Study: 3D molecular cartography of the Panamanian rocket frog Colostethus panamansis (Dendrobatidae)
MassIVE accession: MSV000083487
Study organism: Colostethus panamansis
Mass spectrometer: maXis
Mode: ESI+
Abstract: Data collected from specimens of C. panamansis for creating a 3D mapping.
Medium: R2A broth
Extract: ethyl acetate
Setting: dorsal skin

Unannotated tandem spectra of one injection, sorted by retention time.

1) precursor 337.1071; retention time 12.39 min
mz | I(rel)
337.1036 | 100
224.1266 | 23
179.1029 | 10
108.0442 | 8
335.2026 | 8
152.1073 | 8
205.0829 | 8
226.1758 | 8
180.1053 | 7
137.0967 | 7
127.0811 | 6
335.3434 | 6
195.0959 | 5
170.0948 | 5
241.2050 | 5
177.0860 | 5
169.1015 | 5
335.1473 | 5
229.0026 | 5
193.9843 | 5
294.3238 | 5
254.1248 | 4

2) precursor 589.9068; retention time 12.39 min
mz | I(rel)
177.1129 | 100
133.0854 | 87
333.1904 | 48
221.1391 | 39
188.1031 | 36
377.2226 | 32
117.0937 | 31
166.0930 | 29
227.1256 | 27
289.1599 | 27
283.1722 | 25
419.2285 | 23
241.2507 | 21
210.1133 | 19
309.1906 | 18
531.3622 | 18
427.2995 | 17
232.1267 | 17
144.0778 | 16
331.1694 | 16
313.2664 | 15
375.2001 | 15

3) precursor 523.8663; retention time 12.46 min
mz | I(rel)
521.3452 | 100
522.3516 | 36
177.1106 | 13
144.0774 | 12
377.2107 | 9
133.0852 | 7
221.1401 | 6
209.0793 | 6
463.3360 | 5
421.2424 | 5
283.1707 | 5
427.3043 | 4
403.3145 | 4
457.3186 | 3
191.1071 | 3
443.2951 | 3
188.1065 | 3
166.0842 | 3
461.3171 | 3
232.1296 | 3

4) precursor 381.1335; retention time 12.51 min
mz | I(rel)
381.1306 | 100
291.1695 | 9
336.2274 | 7
225.1635 | 3
112.0744 | 3
181.0804 | 3
281.1848 | 2
337.2220 | 2
193.0837 | 2
235.1438 | 2
270.7261 | 2
234.1107 | 2
236.1219 | 2
280.1784 | 2
168.1008 | 2
208.1389 | 2
268.2737 | 2
143.0896 | 2
171.1410 | 2
197.0818 | 2
180.0986 | 2
191.0811 | 2

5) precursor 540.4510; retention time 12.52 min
mz | I(rel)
282.2799 | 100
283.2794 | 36
133.0878 | 23
177.1111 | 17
523.4180 | 13
281.2935 | 13
299.3065 | 10
538.3355 | 8
327.2026 | 8
523.3563 | 6
285.2861 | 5
300.3078 | 5
284.2686 | 5
524.4319 | 5
123.1178 | 4
221.1414 | 4
131.0677 | 4
538.8426 | 4
328.2081 | 3
163.0770 | 3
183.0624 | 3
537.3719 | 3

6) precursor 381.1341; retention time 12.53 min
mz | I(rel)
381.1289 | 100
336.2250 | 13
291.1694 | 10
279.1660 | 5
337.2316 | 5
234.1065 | 4
107.0465 | 3
295.2063 | 3
121.0633 | 3
109.1039 | 3
263.1215 | 3
225.1555 | 3
207.1377 | 2
121.9880 | 2
219.1562 | 2
339.2238 | 2
281.1699 | 2
265.1702 | 2
233.2050 | 2
226.2257 | 2
307.1920 | 2
163.1239 | 2

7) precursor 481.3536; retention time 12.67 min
mz | I(rel)
481.3495 | 100
479.2428 | 1
249.1087 | 1
479.3338 | 1
109.1006 | 1
300.0709 | 1
309.1288 | 1
147.0757 | 1
120.0794 | 1
190.0026 | 1
200.0954 | 1
164.1195 | 1
223.0645 | 1
227.0855 | 1
333.0895 | 1
465.3550 | 1
391.2038 | 1

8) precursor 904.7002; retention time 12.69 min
mz | I(rel)
902.1340 | 100
901.6312 | 76
173.1532 | 71
902.6311 | 52
904.6885 | 51
231.1944 | 40
115.1122 | 25
117.0903 | 19
903.1336 | 16
845.5361 | 11
289.2354 | 10
177.1119 | 8
116.1169 | 8
175.1296 | 8
347.2944 | 7
887.6574 | 7
232.1990 | 6
174.1627 | 6
159.1398 | 6
249.2089 | 6
233.1759 | 6
207.0970 | 6

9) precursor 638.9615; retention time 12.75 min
mz | I(rel)
637.4255 | 100
175.1315 | 73
233.1769 | 72
117.0918 | 67
389.2499 | 56
636.7105 | 43
337.1035 | 33
133.0855 | 32
447.2957 | 31
215.1433 | 30
563.3973 | 28
577.4083 | 28
545.3282 | 27
283.2552 | 27
621.4170 | 25
635.4139 | 24
313.1903 | 22
637.0560 | 22
448.2908 | 22
244.1599 | 21
115.0779 | 20
186.1223 | 19

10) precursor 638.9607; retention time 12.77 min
mz | I(rel)
637.4220 | 100
117.0893 | 54
175.1336 | 49
635.4195 | 34
283.2689 | 32
447.2883 | 31
577.4007 | 31
635.4497 | 27
637.0514 | 27
233.1715 | 21
372.2360 | 21
636.4405 | 20
244.1657 | 19
337.0994 | 19
580.4139 | 18
109.1034 | 17
389.2446 | 17
636.4858 | 16
636.7182 | 16
313.1959 | 14
331.2076 | 14
563.3732 | 14

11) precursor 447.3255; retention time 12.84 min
mz | I(rel)
447.3236 | 100
121.1008 | 6
444.3108 | 6
405.2791 | 5
149.0287 | 4
445.2451 | 4
396.3285 | 3
445.2815 | 3
123.0829 | 3
151.0905 | 3
445.3145 | 3
273.2699 | 3
399.2078 | 3
243.1127 | 3
387.2334 | 3
179.0905 | 3
233.0810 | 3
445.1872 | 3
193.0824 | 3
233.1519 | 2
259.0920 | 2
132.1050 | 2

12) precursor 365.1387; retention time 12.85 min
mz | I(rel)
365.1350 | 100
243.1006 | 11
209.0774 | 6
222.1559 | 5
194.1148 | 5
249.0731 | 5
193.1166 | 5
105.0677 | 4
363.1734 | 4
237.1193 | 4
163.1113 | 4
179.0680 | 4
317.1793 | 4
191.0713 | 3
304.0734 | 3
175.1148 | 3
242.1999 | 3
329.1699 | 3
323.3597 | 3
123.0436 | 3
215.1588 | 3
307.1542 | 3

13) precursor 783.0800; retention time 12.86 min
mz | I(rel)
173.1534 | 100
780.5333 | 99
779.5272 | 76
233.1730 | 51
231.1965 | 44
175.1320 | 31
117.0917 | 29
309.2788 | 27
115.1113 | 26
781.5264 | 25
243.1739 | 24
174.1576 | 20
185.1316 | 18
321.2745 | 17
214.1557 | 17
780.6101 | 16
289.2415 | 16
783.0740 | 16
301.2205 | 14
291.2154 | 13
780.4180 | 11
446.3248 | 10

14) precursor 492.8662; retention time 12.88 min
mz | I(rel)
491.3615 | 100
431.3462 | 51
490.3633 | 46
173.1522 | 33
121.1040 | 24
491.3012 | 22
99.0481 | 18
185.1410 | 16
212.1030 | 16
314.2090 | 16
135.0833 | 16
491.2167 | 16
429.2733 | 15
447.2978 | 15
97.0646 | 15
437.4387 | 15
211.1459 | 14
161.1338 | 14
326.1669 | 14
255.0937 | 13
174.1328 | 13
256.2437 | 13

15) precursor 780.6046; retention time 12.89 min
mz | I(rel)
173.1552 | 100
231.1949 | 59
115.1113 | 44
117.0904 | 42
778.5233 | 30
233.1753 | 28
309.2774 | 26
185.1358 | 25
777.5139 | 21
719.5026 | 19
175.1360 | 15
405.3220 | 15
463.3359 | 15
243.1793 | 14
720.5133 | 13
174.1551 | 13
778.6181 | 13
355.0660 | 12
234.1774 | 10
427.3021 | 9
290.2410 | 9
203.1653 | 8

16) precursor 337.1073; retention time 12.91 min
mz | I(rel)
337.1074 | 100
134.0947 | 11
335.1745 | 8
335.3187 | 8
139.1067 | 7
179.1147 | 6
124.0871 | 6
222.1247 | 6
222.1695 | 6
262.1519 | 5
190.1559 | 5
280.3069 | 5
251.1396 | 5
334.3706 | 5
334.2028 | 5
224.1368 | 4
173.0215 | 4
164.0221 | 4
150.0622 | 4
266.1910 | 4
318.3202 | 4
296.3336 | 4

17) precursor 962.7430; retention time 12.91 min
mz | I(rel)
173.1546 | 100
962.7364 | 83
115.1142 | 64
231.1963 | 48
117.0900 | 33
233.1749 | 28
175.1335 | 18
289.2355 | 16
959.6204 | 14
174.1548 | 11
249.2068 | 10
945.7137 | 9
268.2137 | 8
227.0601 | 7
902.6221 | 7
385.2029 | 7
177.1144 | 7
496.3412 | 7
272.8799 | 7
159.1399 | 6
347.2744 | 6
534.4080 | 6

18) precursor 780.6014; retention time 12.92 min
mz | I(rel)
173.1533 | 100
231.1959 | 44
117.0912 | 38
115.1123 | 32
233.1783 | 29
777.5159 | 27
175.1339 | 25
309.2786 | 20
778.5391 | 18
185.1349 | 16
289.2381 | 15
214.1558 | 14
778.5010 | 14
465.3362 | 12
234.1868 | 12
115.0759 | 12
133.0868 | 11
429.2843 | 11
321.2766 | 11
291.2125 | 10
203.1675 | 9
309.2282 | 8

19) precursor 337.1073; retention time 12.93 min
mz | I(rel)
337.1038 | 100
293.1853 | 11
335.3446 | 10
109.0671 | 9
121.0633 | 8
294.1711 | 8
198.0796 | 8
233.0421 | 7
227.1289 | 7
236.1227 | 7
250.1553 | 7
193.1160 | 7
95.0882 | 7
179.1134 | 7
246.1556 | 7
319.1546 | 7
168.0856 | 6
109.1303 | 6
225.1361 | 6
289.1404 | 6
124.1197 | 6
292.1898 | 6

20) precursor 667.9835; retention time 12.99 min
mz | I(rel)
665.4612 | 100
175.1289 | 65
117.0927 | 52
233.1757 | 43
666.4670 | 39
337.1049 | 27
601.4003 | 23
176.1334 | 22
234.1781 | 22
291.2178 | 20
186.1254 | 20
283.2729 | 17
311.1512 | 16
313.2014 | 13
355.1708 | 12
177.1138 | 12
353.1585 | 12
650.4268 | 12
197.0854 | 11
621.4298 | 11
606.4444 | 11
211.0984 | 11

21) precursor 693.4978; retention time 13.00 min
mz | I(rel)
691.4724 | 100
309.2801 | 33
337.1059 | 27
175.1335 | 27
233.1743 | 24
690.4850 | 17
203.1303 | 16
634.4811 | 15
659.4257 | 15
365.1859 | 14
379.1709 | 13
573.4538 | 13
229.1411 | 12
631.4589 | 11
633.4647 | 11
232.1306 | 11
637.4706 | 10
443.3532 | 10
310.2791 | 10
204.1297 | 10
283.2720 | 9
284.2695 | 9

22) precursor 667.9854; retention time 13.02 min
mz | I(rel)
233.1742 | 100
665.4543 | 68
666.4597 | 60
117.0920 | 60
175.1337 | 52
601.4043 | 22
337.1071 | 21
605.4426 | 19
371.2452 | 18
309.2824 | 18
117.1154 | 17
291.2193 | 16
324.1628 | 15
176.1344 | 14
365.1476 | 13
349.2562 | 13
323.1369 | 13
157.1243 | 12
408.3024 | 12
389.2443 | 12
667.9855 | 12
186.1191 | 12

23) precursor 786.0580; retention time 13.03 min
mz | I(rel)
786.0519 | 100
173.1545 | 49
115.1118 | 19
231.1959 | 18
783.5717 | 16
214.1541 | 12
371.2343 | 12
243.1755 | 10
289.2372 | 9
783.0695 | 9
429.2864 | 8
174.1574 | 7
185.1302 | 7
485.3438 | 7
784.0730 | 6
487.3222 | 6
307.2433 | 6
347.2761 | 6
233.1727 | 6
430.2837 | 5
249.2054 | 5
543.3946 | 5

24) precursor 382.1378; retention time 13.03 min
mz | I(rel)
382.1330 | 100
291.1686 | 40
336.2290 | 38
206.1200 | 15
234.1120 | 14
225.1548 | 12
112.0749 | 11
322.2014 | 11
338.3454 | 10
168.1063 | 8
167.1489 | 8
337.2282 | 8
308.2031 | 7
279.1767 | 7
95.0879 | 6
152.0649 | 6
127.0917 | 6
126.0925 | 6
309.3253 | 6
235.1493 | 6
259.0999 | 6
311.2110 | 6

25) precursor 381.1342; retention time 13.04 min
mz | I(rel)
381.1296 | 100
336.2311 | 23
291.1695 | 19
279.1700 | 5
379.2758 | 4
337.2240 | 4
323.1602 | 4
338.2318 | 4
180.0970 | 3
325.1942 | 3
109.1049 | 3
126.0889 | 3
100.0783 | 3
150.0506 | 3
251.1332 | 3
277.1401 | 3
139.0560 | 3
293.1740 | 3
138.0901 | 3
343.2289 | 3
225.1676 | 3
112.0776 | 3

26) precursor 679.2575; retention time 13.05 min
mz | I(rel)
365.1361 | 100
337.1038 | 27
366.1396 | 20
551.3241 | 7
338.1081 | 6
677.4427 | 6
676.4775 | 3
283.2642 | 3
367.1459 | 3
645.4286 | 3
495.2716 | 3
237.1062 | 3
109.1028 | 2
496.2729 | 2
619.3543 | 2

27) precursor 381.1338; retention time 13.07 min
mz | I(rel)
381.1300 | 100
336.2237 | 14
291.1693 | 13
178.0837 | 6
234.1140 | 5
236.1226 | 4
180.0958 | 3
379.2619 | 3
292.1766 | 3
335.2085 | 3
239.1207 | 3
142.1162 | 3
321.1386 | 2
112.0721 | 2
225.1593 | 2
338.1059 | 2
206.1072 | 2
362.2852 | 2
224.1289 | 2
322.2203 | 2
218.8699 | 2
220.1539 | 2

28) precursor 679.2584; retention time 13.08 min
mz | I(rel)
365.1345 | 100
337.1048 | 39
366.1402 | 18
677.4524 | 8
338.1087 | 8
677.4138 | 6
551.3253 | 5
495.2632 | 4
283.2684 | 4
676.4799 | 3
309.2694 | 3
173.0802 | 3
607.3881 | 3
439.2032 | 3
645.4616 | 2
99.0489 | 2
675.4533 | 2
613.4053 | 2
521.3743 | 2

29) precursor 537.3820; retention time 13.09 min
mz | I(rel)
282.2831 | 100
535.3982 | 83
211.0908 | 57
123.1168 | 44
185.1490 | 41
534.3824 | 41
105.0712 | 38
535.3249 | 36
338.1026 | 35
485.3156 | 35
299.3029 | 33
183.1170 | 31
254.2166 | 31
187.1193 | 30
300.3149 | 29
465.2795 | 28
117.0621 | 27
217.1015 | 26
195.0984 | 25
175.1321 | 25
466.3224 | 24
517.2495 | 24

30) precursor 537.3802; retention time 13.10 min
mz | I(rel)
537.3766 | 100
282.2754 | 33
535.4001 | 17
281.2951 | 13
283.2747 | 13
337.1052 | 12
479.3073 | 12
475.3662 | 11
115.0829 | 9
535.2968 | 9
222.1112 | 8
503.8124 | 8
211.0968 | 8
229.1017 | 7
259.1693 | 7
121.1026 | 7
185.1643 | 7
242.0734 | 7
255.1708 | 7
535.5349 | 7
123.0861 | 6
259.0521 | 6

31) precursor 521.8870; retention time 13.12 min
mz | I(rel)
519.3622 | 100
520.3701 | 90
173.1514 | 72
117.0915 | 63
389.2449 | 59
461.3652 | 42
115.1134 | 39
248.1009 | 35
371.2378 | 34
465.3523 | 33
333.1945 | 26
232.1993 | 25
503.3546 | 25
387.2588 | 24
167.1069 | 24
369.2614 | 23
483.3555 | 23
302.0529 | 21
485.3550 | 21
115.0731 | 21
237.1075 | 21
264.2705 | 21

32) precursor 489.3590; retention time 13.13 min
mz | I(rel)
233.1138 | 100
489.3581 | 20
234.1158 | 17
487.4109 | 14
487.3403 | 13
209.0741 | 9
431.3570 | 8
234.2036 | 7
234.1646 | 7
445.3513 | 7
95.0865 | 7
441.3237 | 6
255.1543 | 6
241.2085 | 6
397.2286 | 6
206.0947 | 6
225.0290 | 6
297.1865 | 6
337.1559 | 6
235.1332 | 5
373.2562 | 5
271.1135 | 5

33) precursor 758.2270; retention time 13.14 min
mz | I(rel)
299.0617 | 100
359.0274 | 44
239.0942 | 40
167.0567 | 37
415.0370 | 36
225.0415 | 31
360.0325 | 29
429.0876 | 26
416.0398 | 25
503.1037 | 23
300.0613 | 21
430.0905 | 20
355.0668 | 20
356.0681 | 18
281.0503 | 17
504.0996 | 16
301.0637 | 14
149.0436 | 13
344.9750 | 13
221.0847 | 12
418.9914 | 11
505.1006 | 11

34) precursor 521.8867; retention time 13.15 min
mz | I(rel)
173.1526 | 100
519.3690 | 35
520.3661 | 33
369.2540 | 26
115.1141 | 21
429.2790 | 19
233.1704 | 17
255.1545 | 16
117.0888 | 16
337.1088 | 14
447.2841 | 12
115.0775 | 11
249.1148 | 11
273.1569 | 11
313.2021 | 11
519.3178 | 11
240.1932 | 10
133.0864 | 10
488.3080 | 10
231.1921 | 10
175.1297 | 9
251.0880 | 9

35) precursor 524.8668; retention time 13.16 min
mz | I(rel)
522.6014 | 100
427.3050 | 98
173.1610 | 93
523.3422 | 78
371.2512 | 76
109.1005 | 70
283.1745 | 69
429.2892 | 67
337.1059 | 56
489.4693 | 54
522.3693 | 54
163.1154 | 50
209.1209 | 48
448.2973 | 47
273.1626 | 46
522.3213 | 45
523.2825 | 45
240.1981 | 43
369.3416 | 42
389.2414 | 42
259.1648 | 42
205.0450 | 40

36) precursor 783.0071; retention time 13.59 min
mz | I(rel)
783.0032 | 100
133.0851 | 19
780.5256 | 17
188.1047 | 12
177.1117 | 10
210.1174 | 10
780.0269 | 8
166.0913 | 8
144.0775 | 7
781.0235 | 6
377.2174 | 5
421.2448 | 4
232.1297 | 4
322.2447 | 3
283.1750 | 3
333.1899 | 3
276.1567 | 3
134.0883 | 2
254.1463 | 2
313.3130 | 2
419.2223 | 2
331.1690 | 2

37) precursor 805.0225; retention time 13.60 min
mz | I(rel)
805.0162 | 100
802.5374 | 26
802.0348 | 17
133.0875 | 13
166.0899 | 11
177.1134 | 10
188.1040 | 9
803.0486 | 8
803.5081 | 7
210.1132 | 6
322.2394 | 5
283.1761 | 5
221.1383 | 5
333.1888 | 4
144.0775 | 4
175.0934 | 4
377.2142 | 4
134.0912 | 4
793.5313 | 4
313.3082 | 3
794.0274 | 3
300.2310 | 3

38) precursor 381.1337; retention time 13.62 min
mz | I(rel)
381.1317 | 100
291.1789 | 11
237.1039 | 8
179.0691 | 8
336.2224 | 7
211.0582 | 5
234.1138 | 4
236.1252 | 4
183.1017 | 4
206.1152 | 4
206.1375 | 4
305.1991 | 3
166.0882 | 3
222.1097 | 3
250.1391 | 3
139.1154 | 3
237.1531 | 3
279.1755 | 3
123.0397 | 3

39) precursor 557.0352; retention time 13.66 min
mz | I(rel)
177.1116 | 100
133.0854 | 67
333.1854 | 56
555.4227 | 53
188.1022 | 45
146.0930 | 45
166.0879 | 40
210.1170 | 33
144.0820 | 33
421.2436 | 33
289.1618 | 31
377.2126 | 30
283.1717 | 30
525.2837 | 29
471.3342 | 25
181.0837 | 20
429.2823 | 20
284.1689 | 19
322.2464 | 19
265.1629 | 19
501.3407 | 18
243.1198 | 18

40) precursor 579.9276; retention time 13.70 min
mz | I(rel)
173.1544 | 100
577.4024 | 44
115.1138 | 39
133.0874 | 39
117.0902 | 30
231.2087 | 29
233.1752 | 25
577.4509 | 21
177.1131 | 21
109.1021 | 20
265.1642 | 19
311.2194 | 18
221.1364 | 17
369.2606 | 17
545.3698 | 15
267.1627 | 15
559.0224 | 15
377.2082 | 14
387.2603 | 14
175.1404 | 13
155.1875 | 13
576.3821 | 13

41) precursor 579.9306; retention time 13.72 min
mz | I(rel)
173.1519 | 100
115.1146 | 32
231.1944 | 31
117.0904 | 27
429.2726 | 25
175.1343 | 22
337.0994 | 21
174.1563 | 15
233.1762 | 14
347.2784 | 13
387.2656 | 12
543.3820 | 11
578.4122 | 11
116.1174 | 11
211.0956 | 11
505.3420 | 11
209.0770 | 11
485.3533 | 10
445.3297 | 10
177.1098 | 10
349.1885 | 10
289.2379 | 10

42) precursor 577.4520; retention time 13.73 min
mz | I(rel)
173.1530 | 100
117.0915 | 55
575.4341 | 44
233.1728 | 43
575.3765 | 27
174.1523 | 27
115.1094 | 26
574.4207 | 24
574.0236 | 18
574.3517 | 17
231.1914 | 16
429.2842 | 16
317.1718 | 14
575.5016 | 14
175.1330 | 14
157.1215 | 12
337.1024 | 12
116.1164 | 12
309.2337 | 12
176.1379 | 11
249.2079 | 11
517.3728 | 11

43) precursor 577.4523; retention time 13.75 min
mz | I(rel)
173.1537 | 100
117.0919 | 45
231.1938 | 34
115.1117 | 28
575.4210 | 26
175.1353 | 25
371.2405 | 25
574.0196 | 15
159.1395 | 12
233.1758 | 12
575.5406 | 11
429.2804 | 11
485.3401 | 10
381.1380 | 10
108.0875 | 10
575.8834 | 10
311.2233 | 9
575.3746 | 9
195.0975 | 8
574.3541 | 8
331.2162 | 8
369.2551 | 7

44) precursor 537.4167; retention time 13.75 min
mz | I(rel)
537.4130 | 100
255.1579 | 11
282.2760 | 3
197.1127 | 3
256.1635 | 2
535.3999 | 2
256.2585 | 1
491.1618 | 1
279.1503 | 1
535.4402 | 1
475.1773 | 1
347.1751 | 1
127.1146 | 1
135.0841 | 1
463.7603 | 1
477.3462 | 1
449.3532 | 1
477.2557 | 1
265.1700 | 1
269.1388 | 1
265.2677 | 1
475.3924 | 1

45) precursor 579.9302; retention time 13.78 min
mz | I(rel)
173.1538 | 100
115.1118 | 37
231.1945 | 33
117.0911 | 28
233.1757 | 22
369.2600 | 19
175.1322 | 18
174.1544 | 16
371.2473 | 14
311.2256 | 14
429.2884 | 14
561.4016 | 12
485.3401 | 11
503.3468 | 10
255.1676 | 10
289.2404 | 10
387.2706 | 10
234.1875 | 9
482.3531 | 9
430.2932 | 9
427.2966 | 9
337.1046 | 8

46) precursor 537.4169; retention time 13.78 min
mz | I(rel)
537.4104 | 100
255.1561 | 10
282.2805 | 2
121.0639 | 2
535.3864 | 2
309.2062 | 2
107.0806 | 1
256.1651 | 1
213.1067 | 1
479.2389 | 1
311.1418 | 1
470.3687 | 1
133.0886 | 1
535.2831 | 1
284.2630 | 1
197.1223 | 1
207.0920 | 1
365.1394 | 1
477.2921 | 1
255.0744 | 1
124.0786 | 1
235.1276 | 1

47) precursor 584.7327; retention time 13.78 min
mz | I(rel)
582.4016 | 100
582.9033 | 81
133.0863 | 9
188.1015 | 8
210.1163 | 5
177.1123 | 5
283.1819 | 5
166.0898 | 4
144.0762 | 4
421.2446 | 4
377.2175 | 3
333.1880 | 3
131.0717 | 3
175.0976 | 3
457.3119 | 2
102.0697 | 2
311.2906 | 2
375.2026 | 2
239.1479 | 2

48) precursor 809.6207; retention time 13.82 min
mz | I(rel)
173.1527 | 100
233.1741 | 44
231.1935 | 36
117.0900 | 33
115.1110 | 31
175.1324 | 15
243.1722 | 15
214.1552 | 14
807.5607 | 13
157.1239 | 10
232.1990 | 10
809.6186 | 10
185.1340 | 8
349.2543 | 8
782.4931 | 8
234.1776 | 8
545.3702 | 7
805.5132 | 7
289.2393 | 6
311.2146 | 6
290.2321 | 6
347.2766 | 6

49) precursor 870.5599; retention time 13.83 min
mz | I(rel)
870.5532 | 100
868.0723 | 22
133.0860 | 21
868.5760 | 14
177.1124 | 13
188.1032 | 12
232.1264 | 9
175.0965 | 8
166.0903 | 8
210.1169 | 7
178.1173 | 5
269.2798 | 4
283.1744 | 4
254.1426 | 4
144.0767 | 3
221.1309 | 3
117.0911 | 3
333.1818 | 3
203.1250 | 3
159.1044 | 3
860.0917 | 2
135.0993 | 2

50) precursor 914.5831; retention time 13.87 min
mz | I(rel)
914.5804 | 100
912.5903 | 34
133.0864 | 21
912.0905 | 15
173.1534 | 13
911.6270 | 11
177.1079 | 9
188.1077 | 7
421.2380 | 7
311.3092 | 6
327.2006 | 6
175.1356 | 6
197.1044 | 6
117.0891 | 5
314.3181 | 5
254.1473 | 5
912.5173 | 5
144.0785 | 5
291.1741 | 5
568.5401 | 5
912.7290 | 5
603.3708 | 5

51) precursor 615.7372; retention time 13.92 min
mz | I(rel)
177.1144 | 100
133.0825 | 60
333.1836 | 54
377.2055 | 49
188.1039 | 40
166.0905 | 40
210.1215 | 39
283.1733 | 29
309.2713 | 27
613.3476 | 27
221.1354 | 26
327.1955 | 26
134.0895 | 26
311.2930 | 26
421.2381 | 25
485.3398 | 24
613.4075 | 20
455.3525 | 18
499.3549 | 17
613.4783 | 17
531.3647 | 17
463.2518 | 16

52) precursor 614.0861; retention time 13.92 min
mz | I(rel)
133.0857 | 100
177.1113 | 48
221.1397 | 37
166.0920 | 30
611.3279 | 29
333.1845 | 28
419.2285 | 24
232.1280 | 22
144.0741 | 22
377.2150 | 20
283.1758 | 20
188.1057 | 20
485.3458 | 18
210.1160 | 17
611.9236 | 17
155.0954 | 16
337.1072 | 16
217.1081 | 14
611.4462 | 13
311.2949 | 13
297.2630 | 12
107.0933 | 11

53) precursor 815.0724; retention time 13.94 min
mz | I(rel)
815.0688 | 100
173.1530 | 49
115.1114 | 21
231.1960 | 19
214.1530 | 11
289.2357 | 10
185.1357 | 10
812.0980 | 10
487.3286 | 9
233.1754 | 9
601.4297 | 8
812.5840 | 8
813.5492 | 6
813.0974 | 6
543.3940 | 6
429.2697 | 6
544.3963 | 5
371.2432 | 5
117.0891 | 5
812.4957 | 5
347.1660 | 4
679.4578 | 4

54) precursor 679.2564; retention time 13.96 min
mz | I(rel)
365.1369 | 100
337.1031 | 40
366.1375 | 26
676.4521 | 8
338.1034 | 8
677.4052 | 6
495.2556 | 6
677.4647 | 5
551.3273 | 4
607.3853 | 3
614.4159 | 3
675.5220 | 3
279.1576 | 3
602.7241 | 2
272.1168 | 2
611.4407 | 2
641.4399 | 2
504.3210 | 2
231.0930 | 2
636.2957 | 2
619.4899 | 2
642.5073 | 2

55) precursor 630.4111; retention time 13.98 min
mz | I(rel)
628.4469 | 100
628.0939 | 32
177.1132 | 23
232.1301 | 20
133.0862 | 20
628.7694 | 20
144.0742 | 18
421.2388 | 15
221.1316 | 15
124.0773 | 13
210.1209 | 13
375.1972 | 12
377.2187 | 12
422.2435 | 12
463.2585 | 12
627.4181 | 11
627.4748 | 11
283.1740 | 10
188.1023 | 10
276.1536 | 10
111.0746 | 10
222.1385 | 10

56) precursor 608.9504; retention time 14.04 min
mz | I(rel)
173.1503 | 100
115.1126 | 79
231.2005 | 73
588.3744 | 58
117.0930 | 54
607.4152 | 43
233.1732 | 42
289.2374 | 41
337.1074 | 37
243.1843 | 36
371.2415 | 35
606.8827 | 35
606.3970 | 35
335.1093 | 34
159.1411 | 34
175.1325 | 32
177.1110 | 32
369.2610 | 31
490.3328 | 31
607.2489 | 30
101.0721 | 29
429.2749 | 28

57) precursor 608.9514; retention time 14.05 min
mz | I(rel)
173.1548 | 100
231.1931 | 50
115.1113 | 45
429.2808 | 38
489.3386 | 30
174.1571 | 27
606.3995 | 26
371.2379 | 25
255.1536 | 24
289.2383 | 23
607.3925 | 21
137.0568 | 20
365.1378 | 18
101.0965 | 17
607.4395 | 17
117.0898 | 17
337.1001 | 17
311.3014 | 16
543.3855 | 16
177.1200 | 15
233.1732 | 14
485.3473 | 13

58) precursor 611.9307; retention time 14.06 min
mz | I(rel)
611.9276 | 100
173.1519 | 5
117.0900 | 3
427.3080 | 3
289.2367 | 2
429.3109 | 2
231.1932 | 2
210.1110 | 2
115.1112 | 2
174.1551 | 2
609.4125 | 2
337.1070 | 2
132.9854 | 1
372.2464 | 1
161.0546 | 1
485.3584 | 1
445.3214 | 1
566.2861 | 1
133.0834 | 1
175.0952 | 1
295.1550 | 1
447.2892 | 1

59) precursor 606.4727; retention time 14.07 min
mz | I(rel)
173.1549 | 100
489.3298 | 46
117.0921 | 41
231.1971 | 40
115.1133 | 39
371.2462 | 22
185.1330 | 21
603.3733 | 20
174.1565 | 19
604.4126 | 15
603.4493 | 15
487.3245 | 15
490.3287 | 14
175.1300 | 12
233.1776 | 11
232.1953 | 11
365.1313 | 11
289.2351 | 11
542.4091 | 10
255.1537 | 10
115.0769 | 10
429.2842 | 10

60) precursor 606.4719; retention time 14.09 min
mz | I(rel)
173.1522 | 100
603.4690 | 81
115.1133 | 46
174.1571 | 46
117.0904 | 39
231.1952 | 29
175.1348 | 29
604.4680 | 25
604.4344 | 23
233.1729 | 23
387.2670 | 22
337.1083 | 20
489.3285 | 20
429.2796 | 19
371.2416 | 18
603.7178 | 17
289.2374 | 16
602.4689 | 14
601.4241 | 12
423.2566 | 11
603.3685 | 11
445.3236 | 11

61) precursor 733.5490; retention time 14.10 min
mz | I(rel)
733.5433 | 100
731.5261 | 1

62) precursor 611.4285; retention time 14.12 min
mz | I(rel)
611.4241 | 100
173.1542 | 4
231.1990 | 2
115.1121 | 2
609.4474 | 1
445.3094 | 1
429.2858 | 1
371.2346 | 1
485.3524 | 1
214.1579 | 1
311.2229 | 1
117.0907 | 1
427.3012 | 1
116.1132 | 1
177.1073 | 1

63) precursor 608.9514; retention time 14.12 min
mz | I(rel)
173.1536 | 100
231.1979 | 45
115.1141 | 33
117.0907 | 19
371.2375 | 15
214.1561 | 15
289.2378 | 15
429.2760 | 12
563.3769 | 12
185.1358 | 11
291.2166 | 10
255.1546 | 10
174.1558 | 10
311.2225 | 10
369.2654 | 9
607.4379 | 9
487.3231 | 9
233.1708 | 8
545.3693 | 8
387.2706 | 8
185.1190 | 8
505.3406 | 8
